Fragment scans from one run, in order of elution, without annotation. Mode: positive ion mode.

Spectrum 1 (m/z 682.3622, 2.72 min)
dominant (>20%): 682.3592
intermediate (5-20%): 637.3021 581.2400
minor (<5%): 525.1735 680.1880 393.0839

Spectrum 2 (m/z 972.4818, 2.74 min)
dominant (>20%): 637.3015 654.3298
intermediate (5-20%): 972.4766 581.2371 638.3040
minor (<5%): 655.3254 525.1771 635.2634 582.2495 655.3493

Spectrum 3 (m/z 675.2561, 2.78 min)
dominant (>20%): 675.2589 615.1835
intermediate (5-20%): 616.1733 617.1743 614.2108
minor (<5%): 617.1879 555.1539 224.0202 498.1497 613.1117 571.1818 558.1726 657.6385 617.2092 613.1868 498.1324 614.1606 555.1173

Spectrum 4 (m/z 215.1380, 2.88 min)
dominant (>20%): 113.9508 154.9768
intermediate (5-20%): 173.1290 69.9628 131.9589 174.0056 154.9311 112.9218 131.0837
minor (<5%): 141.9597 155.9953 89.0343 71.9408 198.1331 187.1459 54.9381 196.9425 157.0035 128.0902 114.0334 71.9553 215.1362

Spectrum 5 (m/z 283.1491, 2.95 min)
dominant (>20%): 114.9618 102.9692 171.0248 227.0873 163.0259 162.9911
intermediate (5-20%): 96.9494 266.1146 101.9526 222.9668 181.9789 241.1375 222.8867 223.0433 170.1223 223.0054 80.9741 223.0844
minor (<5%): 155.0784 199.1152 85.0380 265.1615

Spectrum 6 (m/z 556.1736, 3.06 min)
dominant (>20%): 373.0990 357.0675 556.1729 371.1005 355.0687 372.1023
intermediate (5-20%): 223.0633 356.0716 283.0484 268.9952 225.0612 539.1518 266.9987 281.0518 207.0316 521.1400 224.0633 267.9982 282.0516 209.0296
minor (<5%): 447.1163 343.0142

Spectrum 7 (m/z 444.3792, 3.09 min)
dominant (>20%): 444.3791 427.3065 59.0642 315.1765 185.1163
intermediate (5-20%): 427.3872 310.2154 175.9160 324.2374 279.9626 427.2433 399.2495 217.9678 165.0907 88.1097 121.0625
minor (<5%): 383.9980 331.1999 315.2052 129.0589 177.1288 133.0863

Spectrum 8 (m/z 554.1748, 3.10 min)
dominant (>20%): 371.0995 355.0697 223.0623 554.1745 281.0516 266.9988
intermediate (5-20%): 207.0325 537.1489 297.0825
minor (<5%): 519.1401 341.0179 429.0908 445.1174 73.0499 315.0931 250.9642 265.0201

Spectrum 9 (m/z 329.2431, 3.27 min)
dominant (>20%): 329.2420 98.9853
intermediate (5-20%): 252.9992 174.9918 251.0005 176.9888 270.1445
minor (<5%): 80.9732 312.2888 185.0914 311.2242 285.1082 100.9946 253.0209 140.0367 228.0990 88.1143 99.0067

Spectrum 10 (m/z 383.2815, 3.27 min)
dominant (>20%): 323.2262
minor (<5%): 341.2397 322.2164 157.0994

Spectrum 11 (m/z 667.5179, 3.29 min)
dominant (>20%): 667.5137 323.2256 607.4944
intermediate (5-20%): 563.2538 309.2119
minor (<5%): 383.2440 607.5269 310.2805 309.2834 607.2367 563.2680 88.0770 323.2573 383.2633 341.2189 607.4573

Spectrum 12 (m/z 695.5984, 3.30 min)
dominant (>20%): 580.5390 351.3073
intermediate (5-20%): 329.2434
minor (<5%): 629.4680 116.1091

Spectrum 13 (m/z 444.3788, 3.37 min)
dominant (>20%): 444.3727 59.0623 315.1792 427.3267
intermediate (5-20%): 427.2943 185.1174 323.2175 102.1246 257.9992 133.0855 217.9545 427.3644
minor (<5%): 324.2206 323.9487 121.0660 235.9956 57.0703 121.1028

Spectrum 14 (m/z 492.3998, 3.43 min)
dominant (>20%): 102.1287 475.2957 492.4002 363.1717 419.2308 307.1085
intermediate (5-20%): 251.0480
minor (<5%): 100.1125 391.2858 149.0209 411.1001 325.2249 60.0842 101.1146

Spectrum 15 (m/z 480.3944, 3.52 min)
dominant (>20%): 480.3930 88.1134 89.1167
intermediate (5-20%): 463.1365 359.9775 445.3582 463.3881
minor (<5%): 317.8704 463.4152 281.0461 90.1214

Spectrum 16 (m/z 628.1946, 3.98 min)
dominant (>20%): 371.1006 355.0685 628.1914 445.1195 223.0633 266.9991 281.0508
intermediate (5-20%): 341.0184 429.0881 207.0322 297.0819 593.1562 611.1671
minor (<5%): 241.0741 73.0485 389.1118 149.0442 147.0646 324.9842

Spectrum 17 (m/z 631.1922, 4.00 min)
dominant (>20%): 631.1923 374.1009 358.0693 373.0975 357.0677 372.1034 356.0715
intermediate (5-20%): 371.1025 448.1196 355.0714 268.9986 223.0650 447.1193 282.0504 224.0648 596.1561 432.0890 446.1224 283.0490 225.0629 267.9991 284.0497

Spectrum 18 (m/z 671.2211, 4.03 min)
dominant (>20%): 671.2227 59.0659
intermediate (5-20%): 611.2131 521.0612 551.1449
minor (<5%): 506.9339 611.1765 520.9758

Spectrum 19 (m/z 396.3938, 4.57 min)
dominant (>20%): 59.0630 396.3938 338.3429
minor (<5%): 321.3093 379.3348 101.0602 223.2012 337.1841 88.1133 303.3050 294.1814 284.1756 109.1012 379.3110 378.2655 361.2175 321.2904

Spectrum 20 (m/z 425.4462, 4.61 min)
dominant (>20%): 88.1135 425.4434
intermediate (5-20%): 364.9925 408.3443 239.1485 133.0840 365.1593 102.1288 260.9515
minor (<5%): 244.9174 324.3147 201.0029 338.2037 305.0629 88.0754 257.1239 365.0828 172.9755 365.8936 81.0713 304.9716 107.0961

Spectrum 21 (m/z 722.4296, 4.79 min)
dominant (>20%): 722.4255 621.3076 102.1284
minor (<5%): 509.1823 565.2495 100.1119 623.3138 433.1522 335.1764 453.1218 720.1221 60.0821

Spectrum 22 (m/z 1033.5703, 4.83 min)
dominant (>20%): 1033.5669 643.2905 413.2658
minor (<5%): 1030.2734

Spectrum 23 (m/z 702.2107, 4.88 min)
dominant (>20%): 702.2114 355.0699 371.0992 429.0887 445.1200 341.0175
intermediate (5-20%): 281.0510 667.1751 223.0632 266.9980 297.0825
minor (<5%): 207.0315 519.1413 315.0921 685.1832 463.1297 651.1468 147.0661 503.1050 73.0488 149.0446 324.9872

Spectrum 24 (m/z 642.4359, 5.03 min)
dominant (>20%): 625.4050 642.4338
intermediate (5-20%): 105.0699 385.2973 505.3515
minor (<5%): 519.3334 607.4100 129.0568 501.3142 505.3264

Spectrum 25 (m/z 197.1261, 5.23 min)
dominant (>20%): 197.1283 113.0348 155.0827 155.9803
intermediate (5-20%): 141.0923 114.9521 154.9813 152.9294 141.0715 113.9469 127.0446 113.9584 95.0619 112.0571
minor (<5%): 112.0011 70.9568 57.0685 182.1127 84.0806 123.0821 58.0660

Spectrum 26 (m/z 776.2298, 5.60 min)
dominant (>20%): 776.2296 355.0691 371.1002 445.1189
intermediate (5-20%): 429.0879 341.0155 281.0506 741.1931 503.1063 297.0831 266.9980 223.0632
minor (<5%): 519.1356 389.1122 415.0356 207.0314 221.0846 147.0658 725.1598 326.9630 149.0443 315.0922

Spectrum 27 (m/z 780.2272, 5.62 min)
dominant (>20%): 780.2274 184.0733
intermediate (5-20%): 357.0650 373.0961 745.1844 255.2340 356.0676 431.0962 372.1039 358.0677 355.0645 283.0469 505.1052 433.0804 507.1039 343.0147 371.0990 447.1386
minor (<5%): 227.1995 448.1199 374.0984 447.1182

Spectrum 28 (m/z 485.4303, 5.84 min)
dominant (>20%): 485.4349 59.0628
intermediate (5-20%): 468.3219 408.3323 384.3331 450.3796 259.9777 88.1141 101.0594
minor (<5%): 468.3103 259.0125 144.1112 463.2696 450.2778 412.2705 172.9757 100.1107

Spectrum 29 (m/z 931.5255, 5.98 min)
dominant (>20%): 931.5246 654.5486
intermediate (5-20%): 653.5486 914.5786
minor (<5%): 286.9892 871.4579 755.5508 754.5386 752.5858

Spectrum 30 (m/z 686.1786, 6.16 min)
dominant (>20%): 686.1810 355.0694 371.1003 281.0525
intermediate (5-20%): 429.0916 223.0627 266.9982 297.0811 373.0826 207.0323 341.0206
minor (<5%): 669.1389 669.1767 447.0945 447.1200 445.1232 684.0123

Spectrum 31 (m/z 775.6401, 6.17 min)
dominant (>20%): 717.5928 758.5652 184.0719
minor (<5%): 775.6511 478.3395 496.3373

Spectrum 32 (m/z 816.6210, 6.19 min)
dominant (>20%): 758.5667 816.6190
intermediate (5-20%): 184.0735
minor (<5%): 631.5575

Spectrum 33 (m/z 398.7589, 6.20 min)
dominant (>20%): 319.1949
intermediate (5-20%): 398.7645 295.1957
minor (<5%): 125.0016 86.0981 162.9436 181.0259 163.0172 317.1802

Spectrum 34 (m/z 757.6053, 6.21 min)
dominant (>20%): 184.0745
minor (<5%): 503.3373

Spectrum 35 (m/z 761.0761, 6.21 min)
dominant (>20%): 184.0737 185.0760 186.0785
minor (<5%): 125.0004 758.1476 759.1454 758.5698 759.4902 86.0986 758.5389

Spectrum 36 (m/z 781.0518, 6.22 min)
dominant (>20%): 722.4730 721.4769 598.4890 597.4861 781.0471
intermediate (5-20%): 575.5006 576.5081 146.9813
minor (<5%): 779.1082 779.0402 478.3315 722.5296 184.0803 465.2338 441.2386

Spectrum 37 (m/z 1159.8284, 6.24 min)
dominant (>20%): 780.5476 1159.8251 781.5518
intermediate (5-20%): 721.4752
minor (<5%): 597.4855 722.4714 782.5485 758.5627 598.4899 772.5811 782.5797 146.9779

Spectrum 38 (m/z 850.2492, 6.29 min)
dominant (>20%): 850.2484 355.0683 371.1008
intermediate (5-20%): 445.1176 429.0869 815.2098 341.0171 281.0497 503.1050
minor (<5%): 266.9976 223.0637 297.0836 519.1363 577.1291 415.0421 207.0291 807.5651 593.1520 765.5698 806.5593 780.5584 799.1926

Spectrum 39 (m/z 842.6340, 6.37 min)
dominant (>20%): 784.5816 842.6339
intermediate (5-20%): 184.0735
minor (<5%): 657.5723

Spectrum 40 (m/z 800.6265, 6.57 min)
dominant (>20%): 742.5704 800.6210
intermediate (5-20%): 184.0733

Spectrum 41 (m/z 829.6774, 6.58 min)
dominant (>20%): 742.5727
intermediate (5-20%): 184.0730 829.6708 601.5134 771.5776
minor (<5%): 742.6420 782.5451 792.4891 783.5476 764.5472 742.4833

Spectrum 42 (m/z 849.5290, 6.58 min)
dominant (>20%): 849.5306 764.5585
intermediate (5-20%): 762.5878 504.3318 705.4883 791.5989 789.4769
minor (<5%): 764.6097 786.4568 705.4659 790.5112 786.5295 577.5185 732.4954 184.0808 791.5699 593.2502 761.5904 767.5671 790.4720 766.5604 581.4935

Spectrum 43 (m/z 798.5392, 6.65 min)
dominant (>20%): 798.5403
intermediate (5-20%): 739.4639 738.4724
minor (<5%): 391.2845 184.0727 762.4603 149.0227 762.4904 695.4258 319.1868 162.9523

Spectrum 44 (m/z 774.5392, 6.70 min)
dominant (>20%): 774.5357
intermediate (5-20%): 385.2746 390.2767 738.4762
minor (<5%): 633.5308 731.4984 633.5068 508.2844 184.0719 651.5212 730.5131 715.5363 715.4907 772.0623 387.2917 695.4329 339.2920 464.3117 145.0996 756.5364

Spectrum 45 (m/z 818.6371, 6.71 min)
dominant (>20%): 760.5847
intermediate (5-20%): 184.0727

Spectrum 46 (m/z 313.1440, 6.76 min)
dominant (>20%): 149.0221 91.0561
intermediate (5-20%): 205.0837 65.0376
minor (<5%): 121.0339

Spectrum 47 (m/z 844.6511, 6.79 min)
dominant (>20%): 786.6003
intermediate (5-20%): 844.6534 184.0736

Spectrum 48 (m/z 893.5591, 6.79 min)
dominant (>20%): 893.5538 808.5801
intermediate (5-20%): 749.5077 625.5158
minor (<5%): 603.5325 625.4903 849.5690 890.7099

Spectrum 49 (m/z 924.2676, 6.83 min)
dominant (>20%): 924.2655 355.0705
intermediate (5-20%): 371.1019 429.0893 445.1187 889.2346 341.0164
minor (<5%): 281.0496 266.9981 503.1074 864.5269 223.0648 221.0855 297.0807 651.1530 519.1263 207.0341 593.1661 295.0992 889.3098

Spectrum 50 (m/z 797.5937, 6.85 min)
dominant (>20%): 797.5832 786.5943 184.0727
intermediate (5-20%): 749.5175 625.5213 614.5220 608.5753 738.5162 656.5765 787.6213 737.4283 787.5970
minor (<5%): 750.4980 626.4763 625.5475 184.0930 754.4937 737.5164 185.0708 125.0047 785.5842

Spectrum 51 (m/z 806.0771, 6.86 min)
dominant (>20%): 806.0756 506.3576
intermediate (5-20%): 604.5324 502.3223 507.3384
minor (<5%): 623.4859 507.3606 502.2551

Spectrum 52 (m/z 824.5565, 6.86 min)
dominant (>20%): 824.5522 764.4923
intermediate (5-20%): 765.4785
minor (<5%): 788.4957 162.9560 441.2052 808.5933 184.0718 721.4672 641.4888 345.2043 721.4371 742.5558

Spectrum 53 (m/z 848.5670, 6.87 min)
dominant (>20%): 788.4877 848.5744
intermediate (5-20%): 546.3525 790.5865 343.1987
minor (<5%): 487.2751 766.5534 788.4380 808.5698 745.4626 665.4598 465.2300 804.4913 789.4885 745.4278 819.0383 789.4598 745.4477

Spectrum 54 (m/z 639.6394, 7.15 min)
dominant (>20%): 639.6405 88.1136
intermediate (5-20%): 534.5250 264.2680 552.5313
minor (<5%): 516.5057 282.2818

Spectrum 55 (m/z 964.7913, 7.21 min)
dominant (>20%): 574.5181 964.7936
intermediate (5-20%): 413.2692
minor (<5%): 572.6937

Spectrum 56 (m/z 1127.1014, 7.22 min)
dominant (>20%): 574.5165 575.5201

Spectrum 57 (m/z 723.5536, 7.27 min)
dominant (>20%): 582.5443 723.5631 580.5363 581.5454
minor (<5%): 579.5347 608.5585 443.2243

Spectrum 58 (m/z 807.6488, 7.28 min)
dominant (>20%): 807.6375 579.5355
intermediate (5-20%): 748.5604 720.5443 624.5689
minor (<5%): 720.5862 602.5689 748.4784 748.6444 718.2727

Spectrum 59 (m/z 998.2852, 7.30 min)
dominant (>20%): 998.2868
intermediate (5-20%): 371.1007 355.0679 429.0909 963.2543 445.1185 503.1046 281.0501 341.0172
minor (<5%): 266.9992 519.1398 223.0633 297.0817 947.2521 389.1063 147.0632 741.1973 207.0271

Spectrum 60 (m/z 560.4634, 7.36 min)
dominant (>20%): 560.4657 525.4838
intermediate (5-20%): 314.2740

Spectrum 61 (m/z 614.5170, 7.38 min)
dominant (>20%): 614.5129
intermediate (5-20%): 100.1130 563.3431 281.0153
minor (<5%): 579.3679 295.0340 551.3021 267.0020 549.3051 252.9808 83.0901 579.5416 579.3815 612.5496 597.3724 297.0134 279.1233

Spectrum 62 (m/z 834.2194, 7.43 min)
dominant (>20%): 834.2182 371.1014 355.0705
intermediate (5-20%): 445.1176 429.0866 341.0196 281.0523
minor (<5%): 266.9988 223.0635 297.0812 447.0994 207.0342 503.0969

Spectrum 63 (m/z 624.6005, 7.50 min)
dominant (>20%): 624.6041
intermediate (5-20%): 59.0646 562.8440
minor (<5%): 88.1134 234.1313

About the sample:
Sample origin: Homo sapiens
Material: plasma
Title: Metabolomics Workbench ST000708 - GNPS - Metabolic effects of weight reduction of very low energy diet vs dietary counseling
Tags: Metabolomics Workbench, ST000708, MS analysis
Accession: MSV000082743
